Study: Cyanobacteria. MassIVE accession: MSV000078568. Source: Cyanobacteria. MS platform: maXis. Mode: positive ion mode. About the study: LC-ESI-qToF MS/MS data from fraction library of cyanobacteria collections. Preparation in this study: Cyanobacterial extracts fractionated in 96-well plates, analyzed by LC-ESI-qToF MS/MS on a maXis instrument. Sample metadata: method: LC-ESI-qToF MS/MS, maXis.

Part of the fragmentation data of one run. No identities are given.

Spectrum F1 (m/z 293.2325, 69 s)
291.2326/0.069
291.1931/0.112
279.1914/0.069
275.2182/0.067
274.2181/0.112
273.2183/0.230
268.9426/0.073
254.9747/0.067
248.9791/0.091
231.0239/0.082
228.0120/0.099
210.9075/0.075
161.1368/0.142
160.1320/1.000
158.1203/0.081
157.1160/0.066
149.9897/0.091
145.1021/0.076
142.1245/0.145
141.1075/0.075
140.1060/0.066
134.9773/0.075

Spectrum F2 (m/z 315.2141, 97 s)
313.2121/1.000
305.1460/0.328
301.0197/0.358
297.2406/0.313
296.9456/0.328
269.0929/0.284
240.9869/0.321
239.1276/0.410
239.0907/0.276
238.0364/0.269
236.0143/0.365
235.9898/0.298
231.8959/0.470
225.2201/0.306
203.1056/0.343
196.9559/0.261
142.0856/0.358
140.9705/0.343
133.9090/0.321
132.9595/0.343
101.9468/0.276

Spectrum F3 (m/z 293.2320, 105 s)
291.1897/0.092
291.1540/0.067
277.1866/0.072
275.2154/0.095
275.1263/0.078
273.2184/0.190
272.8723/0.070
264.9337/0.072
250.9203/0.068
235.0368/0.082
234.9890/0.086
213.1619/0.061
180.9805/0.072
161.1349/0.215
160.1333/1.000
158.1178/0.089
153.0886/0.064
142.1245/0.100
140.1093/0.064
130.1225/0.064
124.1142/0.081
117.9949/0.064

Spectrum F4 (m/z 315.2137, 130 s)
313.2107/1.000
292.2155/0.231
278.9054/0.322
274.9380/0.306
271.0155/0.306
258.8757/0.380
257.9831/0.339
257.0060/0.331
256.9613/0.331
254.9714/0.298
237.1160/0.298
235.9713/0.405
227.9338/0.355
227.8827/0.314
220.8983/0.372
213.8946/0.306
196.0268/0.364
183.8321/0.380
149.0625/0.463
110.9543/0.397

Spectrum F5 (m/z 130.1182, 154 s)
124.1100/0.698
118.0038/0.755
117.0050/0.962
113.9671/0.868
111.9592/0.698
111.0196/1.000
110.9777/0.831
97.9895/0.698
89.9375/0.736

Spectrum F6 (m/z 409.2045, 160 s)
407.2018/0.574
391.2087/0.211
378.1935/0.145
377.1931/0.331
375.2152/0.343
352.2899/0.207
348.0906/0.116
347.1815/0.125
332.1006/0.290
293.1352/0.493
292.1527/0.220
278.1469/0.154
277.1418/0.633
275.1237/0.198
222.1248/0.154
221.1122/0.147
219.0965/0.161
209.0793/0.138
207.0985/0.143
205.1206/0.204
194.0858/0.179
193.0831/1.000

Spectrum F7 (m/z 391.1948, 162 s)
389.1854/1.000
373.1933/0.806
361.2009/0.551
359.1813/0.944
343.1921/0.306
332.1632/0.306
332.0904/0.398
303.1596/0.321
301.1787/0.326
291.1590/0.500
277.1483/0.576
276.1315/0.337
275.1215/0.383
267.1252/0.857
261.1472/0.347
235.0950/0.423
202.0988/0.326
193.0836/0.847
181.0717/0.326
176.0855/0.296
149.0219/0.816
130.0885/0.454

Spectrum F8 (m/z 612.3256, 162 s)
595.3342/0.186
594.3411/0.324
467.2382/0.110
405.1938/0.121
368.1900/0.377
367.1841/1.000
365.1674/0.148
353.2295/0.119
328.2138/0.314
323.1618/0.189
310.2002/0.345
270.1201/0.178
264.1602/0.110
263.1521/0.110
249.1582/0.112
247.0644/0.119
246.1495/0.144
200.1274/0.248
184.0979/0.206
145.1022/0.108
124.0766/0.123
116.0701/0.426

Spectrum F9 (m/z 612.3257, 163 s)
595.3389/0.332
594.3385/1.000
535.1821/0.162
463.2334/0.227
463.0322/0.162
441.3082/0.183
386.2485/0.162
367.1801/0.761
366.2548/0.189
365.1564/0.165
355.1808/0.202
335.1914/0.168
328.2111/0.606
323.1579/0.171
322.8931/0.174
319.1137/0.189
295.1378/0.171
264.1667/0.180
263.1424/0.171
262.1413/0.180
184.0980/0.488
116.0729/0.183

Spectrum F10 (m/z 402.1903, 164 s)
388.1887/0.341
372.1762/0.490
370.1765/1.000
365.1696/0.338
356.1627/0.649
355.1093/0.242
352.1646/0.255
327.1352/0.298
327.0937/0.252
326.1470/0.331
319.2328/0.288
290.1706/0.235
273.0474/0.292
237.1112/0.235
229.0800/0.228
209.1214/0.394
157.0811/0.285
156.0982/0.278
125.0991/0.248
119.0826/0.315
107.0842/0.414
92.1246/0.245

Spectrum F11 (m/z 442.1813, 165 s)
440.2304/0.397
439.1958/0.493
407.2173/0.838
406.2205/0.904
384.2422/0.440
352.2313/0.268
319.0708/0.268
304.1548/0.287
297.1616/0.278
271.0693/0.369
245.1145/0.330
235.1101/0.345
225.0719/0.431
224.0984/0.282
206.1201/0.287
196.0938/0.273
180.0633/0.325
174.0553/0.278
156.1003/1.000
130.1270/0.263
120.0836/0.273
107.0526/0.364

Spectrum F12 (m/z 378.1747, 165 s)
376.2195/0.704
376.1309/0.245
375.2135/1.000
363.1723/0.270
360.2656/0.245
336.1865/0.291
315.1691/0.250
290.1829/0.250
268.0850/0.265
263.0938/0.240
214.9963/0.245
193.0846/0.250
185.1156/0.327
182.0861/0.291
163.0174/0.270
161.0920/0.301
154.0924/0.311
149.0941/0.240
147.1155/0.505
145.0973/0.383
144.0994/0.260
104.0593/0.276

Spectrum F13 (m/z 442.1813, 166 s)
440.1787/0.229
407.2153/0.295
406.2191/1.000
340.1343/0.184
325.1249/0.267
309.1276/0.340
307.1178/0.225
289.1732/0.213
273.1429/0.273
260.1776/0.181
257.0860/0.187
251.1290/0.181
235.0901/0.270
225.0753/0.667
222.1070/0.324
193.1151/0.175
171.0856/0.194
167.0773/0.175
161.1325/0.210
161.0567/0.327
160.1161/0.178
107.0897/0.181

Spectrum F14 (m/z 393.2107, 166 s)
391.2160/1.000
391.1670/0.081
376.2190/0.148
376.1848/0.087
375.2109/0.303
361.1970/0.339
359.2143/0.084
359.1838/0.099
344.2029/0.077
316.1557/0.089
305.1815/0.118
278.1456/0.117
277.1399/0.404
276.1313/0.098
275.1570/0.069
275.1263/0.143
261.1443/0.199
260.1410/0.071
195.0949/0.072
193.0834/0.287
177.0896/0.087
130.0848/0.080

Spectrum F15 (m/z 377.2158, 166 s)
375.2145/1.000
360.1836/0.181
360.1524/0.125
359.1780/0.098
328.1316/0.124
322.1925/0.102
317.1836/0.105
299.1960/0.112
297.1583/0.093
294.1096/0.093
283.1005/0.095
257.1243/0.095
237.9996/0.103
234.0952/0.093
219.1321/0.102
211.1533/0.088
205.0530/0.096
203.1481/0.113
185.1154/0.118
179.1115/0.098
164.0507/0.093
144.1002/0.135

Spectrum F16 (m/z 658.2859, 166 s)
644.2910/0.294
642.3008/0.321
641.3000/0.428
640.2984/1.000
610.2764/0.224
609.2842/0.331
608.2734/0.721
371.2021/0.266
367.1819/0.254
345.2171/0.186
312.1133/0.199
310.1646/0.174
309.1698/0.318
299.1579/0.182
294.1113/0.169
292.1096/0.328
286.0834/0.219
231.1420/0.186
230.1537/0.338
184.0922/0.177
174.0913/0.179
116.0701/0.261

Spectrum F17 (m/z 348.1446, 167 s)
317.1342/0.090
316.1304/0.240
298.1197/0.092
273.1414/0.118
272.1408/0.170
254.0920/0.137
244.1358/0.093
224.0449/0.158
186.0870/0.732
185.1155/1.000
183.0570/0.091
181.1118/0.090
162.0927/0.099
155.0611/0.093
145.1017/0.161
144.1031/0.195
143.0853/0.112
142.0486/0.362
121.0626/0.092
119.0855/0.129
116.0731/0.106
102.0554/0.511

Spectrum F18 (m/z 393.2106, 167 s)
391.2120/1.000
376.2194/0.091
375.2158/0.256
362.2008/0.079
361.1980/0.290
360.1880/0.058
359.2206/0.085
359.1778/0.118
357.2038/0.065
345.2119/0.050
278.1439/0.069
277.1401/0.508
276.1272/0.051
275.1256/0.093
261.1453/0.185
259.1318/0.117
249.1454/0.053
238.1173/0.053
194.0882/0.111
193.0832/0.409
137.0630/0.057
123.0788/0.053

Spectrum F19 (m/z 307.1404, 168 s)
305.1503/0.199
289.1173/0.251
266.9295/0.234
265.0722/0.203
259.1321/0.189
244.1482/0.199
209.0878/0.175
196.0938/0.168
168.1129/0.172
168.0700/0.172
167.0207/0.199
165.0511/1.000
165.0232/0.175
158.0703/0.168
155.9657/0.206
155.1072/0.182
150.0287/0.199
142.0808/0.172
125.0983/0.168
111.0487/0.206
109.1019/0.172
105.0742/0.223

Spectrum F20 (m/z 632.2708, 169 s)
617.2884/0.123
616.2781/0.261
615.2834/0.396
614.2810/1.000
613.3477/0.085
612.3756/0.093
551.2911/0.067
546.2662/0.080
506.2476/0.104
422.1899/0.141
381.1752/0.077
339.1509/0.267
329.1879/0.069
284.1040/0.084
267.0822/0.064
266.0907/0.095
230.1201/0.080
210.0308/0.141
196.1438/0.062
174.1158/0.094
170.0829/0.080
162.0658/0.108

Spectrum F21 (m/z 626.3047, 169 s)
624.3387/0.131
610.3225/0.226
609.3225/0.466
608.3120/1.000
606.3290/0.133
577.3013/0.158
363.1721/0.192
340.1349/0.122
324.1773/0.203
311.1998/0.184
299.1569/0.171
285.1475/0.143
249.1108/0.122
219.1233/0.135
199.1216/0.196
189.1285/0.120
185.0970/0.118
184.0958/0.253
166.0908/0.120
160.0857/0.118
149.0958/0.274
141.0589/0.135

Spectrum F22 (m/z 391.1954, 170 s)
389.2451/0.194
389.1967/0.520
376.1901/0.248
375.2138/0.132
374.1996/0.216
373.1960/0.222
371.1782/0.138
361.1964/0.496
360.1855/0.208
359.1809/1.000
343.1888/0.131
315.1591/0.137
277.1376/0.135
276.1281/0.257
275.1256/0.763
273.1441/0.123
261.1498/0.237
260.1335/0.132
259.1308/0.325
194.0894/0.130
193.0842/0.616
130.0851/0.159

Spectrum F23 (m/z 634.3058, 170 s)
632.2921/0.174
618.2836/0.131
617.2818/0.117
616.2786/0.453
615.2841/0.224
614.2853/1.000
590.2932/0.125
584.2595/0.098
506.2463/0.112
454.1928/0.112
448.2072/0.090
422.1861/0.261
407.2094/0.091
339.1574/0.212
325.1361/0.224
299.1572/0.141
280.1059/0.114
216.1416/0.105
210.0309/0.191
153.0639/0.099
126.0562/0.135
116.0708/0.138

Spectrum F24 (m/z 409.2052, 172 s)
407.2044/1.000
392.2153/0.121
377.1931/0.254
375.2112/0.105
375.1761/0.324
373.1961/0.141
359.1805/0.157
305.1721/0.092
293.1353/0.233
291.1568/0.106
278.1442/0.157
277.1386/0.779
276.1291/0.155
275.1253/0.605
261.1432/0.109
249.1105/0.116
245.1154/0.132
233.1136/0.117
207.0988/0.127
193.0833/0.345
177.0860/0.163
167.0691/0.166

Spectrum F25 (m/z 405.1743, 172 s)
403.1758/0.140
389.1861/0.122
387.1837/0.117
377.1874/0.099
375.1776/0.232
373.1956/0.156
345.1606/0.085
293.1355/0.102
289.1062/0.121
277.1419/0.184
276.1283/0.137
275.1264/1.000
259.1302/0.095
259.0998/0.101
231.1165/0.107
220.1308/0.127
207.0667/0.089
193.0830/0.312
173.0941/0.083
135.0812/0.109
119.0860/0.086
105.0673/0.089

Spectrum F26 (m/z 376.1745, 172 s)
374.2044/1.000
373.1995/0.490
362.0730/0.241
361.1694/0.397
360.1552/0.397
346.1636/0.342
346.1139/0.363
328.1347/0.582
310.1264/0.266
274.1433/0.262
261.1475/0.270
221.0817/0.236
212.0533/0.241
208.0720/0.241
180.9616/0.245
179.1032/0.249
170.0846/0.485
156.0426/0.245
144.0985/0.452
130.0851/0.363
109.1069/0.485
73.9845/0.270

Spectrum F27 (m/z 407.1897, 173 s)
405.1869/0.654
375.1780/0.437
374.1990/0.120
373.1985/0.256
359.1827/0.153
357.1700/0.089
329.1720/0.098
305.1718/0.086
303.1560/0.083
293.1357/0.275
292.1212/0.082
291.1223/0.132
289.1033/0.166
288.1688/0.177
277.1398/0.259
276.1277/0.102
275.1252/1.000
249.1055/0.096
221.1180/0.090
220.1331/0.095
193.0826/0.398
175.0696/0.114

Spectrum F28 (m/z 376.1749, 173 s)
374.3228/0.355
374.2018/1.000
373.1975/0.978
373.1571/0.323
362.1512/0.387
361.1567/0.511
360.1593/0.946
359.2133/0.376
334.2115/0.306
329.1256/0.360
328.1309/0.903
324.1752/0.747
310.1195/0.548
299.0994/0.381
289.1823/0.408
261.1454/0.521
190.1452/0.339
177.0875/0.317
163.0782/0.317
133.0604/0.333
130.0858/0.962
124.0511/0.457

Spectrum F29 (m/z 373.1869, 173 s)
371.1821/1.000
371.1562/0.641
371.1235/0.744
358.2021/0.338
357.2065/0.621
354.1872/0.277
354.1572/0.262
344.1804/0.262
325.1216/0.333
301.1727/0.292
296.8904/0.287
288.1367/0.277
208.1228/0.379
205.0860/0.482
192.1124/0.303
189.1039/0.272
171.1185/0.395
159.1162/0.282
151.1079/0.364
130.0828/0.359
109.0674/0.272
105.0727/0.354

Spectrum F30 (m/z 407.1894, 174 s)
405.1876/1.000
390.1974/0.149
389.1944/0.191
387.1789/0.152
375.1779/0.491
373.1979/0.248
373.1589/0.283
359.1823/0.175
358.1670/0.143
331.1501/0.145
329.1314/0.158
293.1383/0.226
288.1667/0.234
277.1392/0.135
276.1293/0.190
275.1234/0.482
259.1301/0.207
249.1123/0.180
203.1040/0.166
193.0840/0.335
167.0676/0.139
161.0597/0.179

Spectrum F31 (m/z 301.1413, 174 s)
299.2063/1.000
285.2149/0.643
285.1208/0.437
281.0978/0.516
241.1586/0.611
241.1042/0.453
240.9837/0.635
227.1085/0.445
223.1155/0.802
197.1329/0.675
195.1280/0.579
193.0957/0.460
187.1497/0.445
175.1451/0.643
170.1030/0.453
168.0949/0.572
161.1350/0.429
151.0762/0.524
149.0987/0.588
143.1026/0.627
137.1454/0.437
105.0034/0.460

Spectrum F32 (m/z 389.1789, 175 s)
387.2432/0.629
387.1727/1.000
376.2121/0.347
375.2179/0.470
374.1733/0.394
373.1998/0.835
371.1829/0.635
359.1846/0.676
358.1691/0.523
357.1683/0.847
342.1409/0.470
331.1483/0.423
277.1409/0.741
276.1356/0.476
275.1264/0.976
273.1447/0.435
259.1352/0.588
233.1095/0.353
217.0861/0.341
160.0755/0.347
159.0789/0.453
149.0209/0.858

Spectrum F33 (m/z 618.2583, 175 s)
616.2991/0.181
604.2805/0.118
603.2803/0.101
602.2754/0.507
601.2700/0.251
600.2705/1.000
599.2924/0.177
598.2895/0.470
314.1512/0.149
301.1502/0.059
282.1067/0.062
280.1104/0.172
276.1591/0.121
244.1325/0.130
224.0481/0.116
199.0859/0.123
193.0515/0.067
190.0823/0.071
184.0980/0.104
184.0725/0.064
147.0774/0.103
116.0701/0.111

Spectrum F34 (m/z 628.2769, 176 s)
626.3237/0.081
615.2877/0.200
614.2831/1.000
613.3074/0.055
611.4164/0.076
608.3525/0.105
608.3090/0.138
593.3790/0.055
582.2512/0.064
363.1855/0.060
344.1563/0.090
339.1530/0.152
280.1109/0.120
276.1603/0.107
244.1330/0.090
230.1192/0.058
224.0476/0.161
215.0861/0.059
210.0284/0.060
209.1122/0.073
190.0861/0.091
184.0957/0.093

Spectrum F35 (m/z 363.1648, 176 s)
361.2335/1.000
361.2018/0.352
361.1696/0.298
348.8223/0.141
347.1799/0.221
333.1140/0.144
299.0687/0.144
267.1930/0.139
263.1391/0.139
222.0855/0.185
220.1095/0.152
197.1443/0.141
191.1071/0.149
181.0850/0.229
169.1021/0.146
168.0742/0.206
165.0897/0.141
165.0565/0.157
163.0793/0.216
155.0874/0.152
134.1140/0.152
107.0835/0.190

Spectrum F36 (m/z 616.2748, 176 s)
602.2820/1.000
601.2820/0.103
600.2753/0.132
599.2953/0.083
598.2871/0.311
596.3324/0.137
595.3366/0.117
594.3293/0.115
582.2072/0.081
335.1389/0.092
330.1775/0.074
314.1479/0.099
310.1065/0.076
301.1526/0.212
280.1093/0.116
276.1620/0.067
227.0515/0.061
224.0460/0.146
218.1623/0.077
216.1418/0.086
199.0870/0.069
116.0682/0.111

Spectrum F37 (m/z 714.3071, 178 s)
700.3486/0.144
698.3657/0.066
681.4218/0.074
679.3575/0.209
678.3563/0.641
635.3322/0.079
634.3308/0.126
451.2227/0.470
450.2207/1.000
423.2047/0.077
406.1970/0.172
377.2276/0.128
375.2212/0.119
367.1839/0.322
363.1767/0.077
349.1725/0.096
335.1562/0.081
324.1324/0.084
277.1173/0.147
268.1155/0.078
193.0876/0.086
144.1015/0.074

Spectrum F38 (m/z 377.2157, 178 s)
375.2163/0.715
362.6570/0.203
360.2227/0.363
360.1937/0.217
359.2194/0.640
357.2063/0.345
347.1816/0.235
346.2077/0.313
345.2057/0.907
343.1590/0.302
319.1843/0.210
310.0955/0.260
261.1457/1.000
257.1346/0.217
247.1676/0.210
238.2146/0.235
235.1286/0.224
193.0839/0.505
177.0852/0.263
166.0808/0.213
145.1022/0.210
137.0639/0.203

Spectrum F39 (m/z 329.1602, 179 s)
327.1499/0.297
327.1024/0.224
285.2259/0.211
275.1992/0.211
269.1271/0.228
264.1377/0.194
263.1239/1.000
245.1289/0.224
241.1600/0.203
231.0392/0.194
225.0470/0.211
219.1011/0.224
203.1057/0.241
187.1090/0.194
175.1115/0.220
160.1201/0.228
157.0962/0.220
152.0220/0.194
139.0397/0.237
137.0942/0.220
134.1025/0.194
99.0800/0.233

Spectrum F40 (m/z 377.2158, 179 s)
375.2174/0.606
366.6969/0.216
359.2169/0.309
345.2014/1.000
343.2227/0.313
326.1112/0.274
315.1884/0.293
300.1299/0.216
299.2037/0.270
287.0573/0.220
261.1469/0.521
259.1624/0.274
257.1915/0.405
248.1260/0.220
245.1585/0.216
207.0671/0.208
189.0714/0.205
182.1069/0.382
175.1146/0.212
170.0484/0.382
107.0877/0.224
100.9867/0.228

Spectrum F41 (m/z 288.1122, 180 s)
271.1167/0.274
270.1132/1.000
257.1268/0.107
242.1141/0.136
210.0948/0.206
206.1032/0.085
204.1024/0.378
195.0699/0.094
183.1154/0.091
182.0975/0.152
182.0640/0.088
175.1456/0.082
167.1071/0.147
159.0829/0.083
155.0474/0.114
151.0631/0.093
144.0839/0.083
140.1172/0.082
139.0786/0.094
128.0631/0.152
124.0789/0.098
113.0479/0.208

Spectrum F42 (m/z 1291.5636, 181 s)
650.3052/0.022
649.3087/0.161
648.3047/0.319
647.3127/0.376
646.3105/1.000
643.2903/0.023
632.3073/0.031
631.3021/0.146
630.2969/0.317
629.3020/0.397
628.2986/0.890
598.2692/0.038
596.2756/0.090
579.2497/0.021
561.2993/0.044
560.2947/0.096
477.2616/0.027
396.1793/0.026
346.1577/0.026
344.1604/0.038
299.1652/0.022
184.0943/0.052

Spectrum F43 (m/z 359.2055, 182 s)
357.2031/1.000
357.1591/0.298
339.0756/0.175
323.2151/0.175
320.0743/0.250
299.1101/0.227
259.1579/0.220
243.1420/0.175
242.0973/0.194
211.1794/0.168
209.0822/0.168
207.0756/0.179
199.9388/0.198
187.1498/0.205
183.1140/0.168
171.1143/0.198
163.1100/0.227
163.0709/0.183
154.0802/0.168
153.0026/0.235
146.0603/0.175
113.0268/0.168

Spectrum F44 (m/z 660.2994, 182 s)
646.3345/0.080
645.3159/0.163
644.3143/0.647
643.3137/0.679
642.3153/1.000
610.2920/0.073
574.3147/0.065
329.1861/0.058
313.1794/0.095
294.1248/0.066
280.1096/0.067
276.1603/0.091
245.1375/0.098
244.1342/0.093
227.1070/0.063
225.0463/0.065
224.0475/0.104
216.1412/0.065
199.1108/0.057
198.1108/0.082
156.0669/0.054
116.0697/0.096

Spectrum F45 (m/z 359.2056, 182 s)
357.2038/1.000
357.1667/0.388
341.2189/0.219
326.1538/0.333
325.1511/0.219
300.2090/0.219
298.0716/0.233
289.1412/0.228
257.1658/0.228
246.2236/0.224
234.9730/0.269
234.0831/0.342
217.1671/0.269
195.1059/0.237
191.0906/0.219
179.0396/0.219
174.1341/0.265
173.1298/0.237
173.1036/0.338
156.0329/0.283
145.0974/0.388
108.0557/0.215

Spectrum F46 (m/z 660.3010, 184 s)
646.3151/0.037
645.3160/0.138
644.3154/0.279
643.3185/0.274
642.3163/1.000
610.2859/0.040
575.3184/0.029
574.3040/0.035
344.1631/0.027
313.1806/0.026
294.1270/0.021
280.1132/0.065
276.1609/0.044
245.1372/0.021
244.1339/0.062
226.0439/0.023
224.0467/0.067
216.1348/0.030
199.1113/0.022
198.1108/0.045
140.0710/0.023
116.0699/0.021

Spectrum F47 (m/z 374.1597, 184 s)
374.1631/0.792
372.1875/0.492
372.1593/0.600
371.1792/0.569
345.2070/0.877
343.1875/1.000
329.2068/0.423
327.7821/0.562
315.0776/0.461
299.2044/0.438
299.1635/0.846
277.1451/0.477
262.1557/0.469
251.1321/0.431
245.1491/0.554
205.0788/0.438
193.0836/0.892
192.1182/0.446
169.1235/0.608
164.9876/0.446
119.0458/0.408
109.1022/0.431

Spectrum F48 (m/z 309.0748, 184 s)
307.1938/0.381
307.1503/1.000
305.0733/0.436
293.2231/0.397
291.1685/0.357
277.0777/0.357
271.1700/0.659
267.1215/0.381
261.1513/0.373
253.1385/0.500
227.0577/0.484
205.1244/0.436
204.0627/0.405
183.1235/0.373
181.1227/0.349
178.1328/0.468
177.1618/0.365
165.0720/0.730
105.0688/0.333
104.0493/0.389
100.9307/0.333
91.0525/0.365

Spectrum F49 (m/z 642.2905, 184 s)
629.2980/0.191
628.2990/1.000
627.2826/0.115
626.2820/0.207
612.2688/0.102
560.2963/0.076
465.2299/0.069
359.1958/0.057
280.1105/0.125
276.1589/0.082
250.1773/0.052
244.1339/0.205
224.0488/0.175
202.1058/0.051
199.1126/0.053
190.0889/0.072
156.0686/0.063
143.0266/0.057
140.0726/0.053
124.0416/0.061
119.0849/0.055
116.0713/0.106

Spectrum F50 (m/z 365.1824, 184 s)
363.2425/0.053
363.1762/0.061
345.1693/0.073
330.1789/0.050
304.1617/0.201
303.2165/0.074
303.1598/1.000
302.2262/0.048
285.1211/0.100
258.0763/0.049
240.0612/0.046
221.1118/0.048
203.0761/0.062
197.1377/0.057
192.0769/0.053
173.0907/0.048
165.0822/0.050
161.0980/0.072
158.1105/0.047
152.0760/0.065
121.1043/0.049
98.0604/0.048

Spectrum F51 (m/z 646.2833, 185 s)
644.2938/0.436
632.3112/0.264
631.3170/0.272
630.3097/0.788
629.3001/0.358
628.2981/1.000
627.2868/0.154
626.2831/0.283
612.2651/0.061
608.2740/0.089
594.2602/0.078
282.1052/0.049
280.1107/0.185
276.1581/0.079
262.1446/0.053
245.1334/0.051
244.1331/0.209
224.0482/0.160
209.0966/0.056
199.1116/0.048
189.0806/0.049
116.0718/0.096

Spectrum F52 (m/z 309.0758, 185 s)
307.1956/1.000
280.1735/0.397
275.1960/0.414
273.1826/0.432
261.1834/0.694
249.1176/0.487
243.0551/0.397
219.1394/0.442
208.1395/0.387
191.0302/0.432
187.1114/0.397
180.1518/0.523
180.0850/0.595
179.1009/0.405
177.0746/0.397
173.1008/0.495
167.0826/0.541
133.1042/0.523
126.0239/0.379
121.0977/0.432
113.1072/0.631
105.0362/0.505

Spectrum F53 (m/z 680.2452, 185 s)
666.2593/0.086
665.2579/0.242
664.2583/0.588
663.2620/0.371
662.2584/1.000
646.3259/0.125
436.2123/0.085
377.2152/0.071
344.1618/0.072
282.1105/0.096
280.1088/0.244
262.1403/0.079
245.1329/0.104
244.1322/0.338
226.0442/0.138
225.0509/0.082
224.0469/0.334
218.0571/0.147
216.1377/0.078
147.0818/0.071
140.0698/0.090
116.0699/0.123

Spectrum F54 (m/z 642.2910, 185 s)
629.3067/0.099
628.2958/1.000
627.2839/0.176
626.2852/0.467
614.2588/0.094
612.2738/0.250
608.2725/0.099
594.2575/0.173
326.2011/0.084
309.0847/0.193
306.1238/0.092
297.1431/0.074
280.1086/0.253
276.1609/0.239
244.1319/0.415
243.1234/0.077
236.9233/0.074
224.0468/0.195
217.1232/0.080
216.1409/0.087
206.0803/0.104
116.0706/0.260

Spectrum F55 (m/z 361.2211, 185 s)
359.3054/0.202
359.2174/1.000
359.1821/0.256
354.6636/0.256
342.1497/0.227
336.1285/0.206
301.1546/0.210
276.1211/0.219
265.1867/0.210
238.0642/0.193
228.0814/0.193
221.1502/0.227
216.0659/0.206
202.0323/0.210
189.0878/0.219
185.1352/0.197
177.0931/0.223
161.1377/0.223
161.1023/0.235
154.0827/0.193
145.1038/0.370
139.0374/0.244

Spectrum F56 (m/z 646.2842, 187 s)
644.2880/0.123
632.3196/0.078
631.3054/0.282
630.3073/0.330
629.3044/0.347
628.2965/1.000
627.2827/0.165
626.2846/0.377
361.2376/0.134
282.1037/0.083
280.1099/0.267
276.1617/0.185
245.1328/0.151
244.1345/0.106
226.0491/0.123
225.0565/0.084
224.0482/0.342
184.0959/0.084
152.0709/0.099
147.0792/0.079
116.0708/0.093
114.0529/0.076

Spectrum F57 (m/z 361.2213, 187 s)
359.2195/1.000
344.2285/0.335
322.6532/0.313
301.2129/0.313
297.0894/0.808
268.1794/0.302
267.0497/0.302
255.0667/0.302
247.0954/0.291
237.1580/0.280
218.1533/0.313
209.1324/0.280
209.0330/0.302
205.0813/0.280
187.1114/0.308
180.0954/0.264
174.1339/0.302
171.1010/0.319
163.0757/0.335
161.0945/0.462
158.9145/0.269
142.0807/0.385

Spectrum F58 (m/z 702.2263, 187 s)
688.3659/0.199
688.3315/0.152
687.3364/0.407
686.3388/1.000
668.2744/0.268
667.2675/0.180
666.2748/0.325
654.3193/0.162
631.2964/0.149
630.3008/0.474
583.2308/0.130
440.2380/0.147
420.1725/0.405
417.2349/0.143
361.2328/0.180
337.1337/0.191
310.1186/0.223
240.0844/0.160
221.0936/0.165
196.0993/0.156
180.0580/0.139
144.1028/0.334

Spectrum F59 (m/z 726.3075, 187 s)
724.3622/0.415
720.8001/0.380
712.4115/0.573
712.3556/0.602
709.3648/0.404
709.3095/0.521
708.3267/0.614
690.3500/0.959
682.3098/1.000
535.2459/0.480
423.2132/0.380
374.2112/0.415
371.1799/0.456
351.1451/0.433
338.2035/0.392
324.1571/0.749
309.0878/0.404
278.1191/0.392
223.0866/0.450
202.0970/0.421
182.0809/0.404
168.0989/0.801

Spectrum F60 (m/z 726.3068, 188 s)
724.4131/0.217
713.3551/0.219
712.3562/1.000
711.3210/0.297
710.3996/0.193
710.3167/0.439
709.3251/0.427
708.3202/0.899
691.3553/0.236
690.3532/0.540
391.2075/0.281
389.1973/0.319
377.2222/0.257
376.2389/0.222
375.2104/0.269
367.1854/0.248
359.2223/0.201
324.1540/0.316
306.1311/0.198
253.1578/0.208
168.1028/0.196
164.0709/0.283
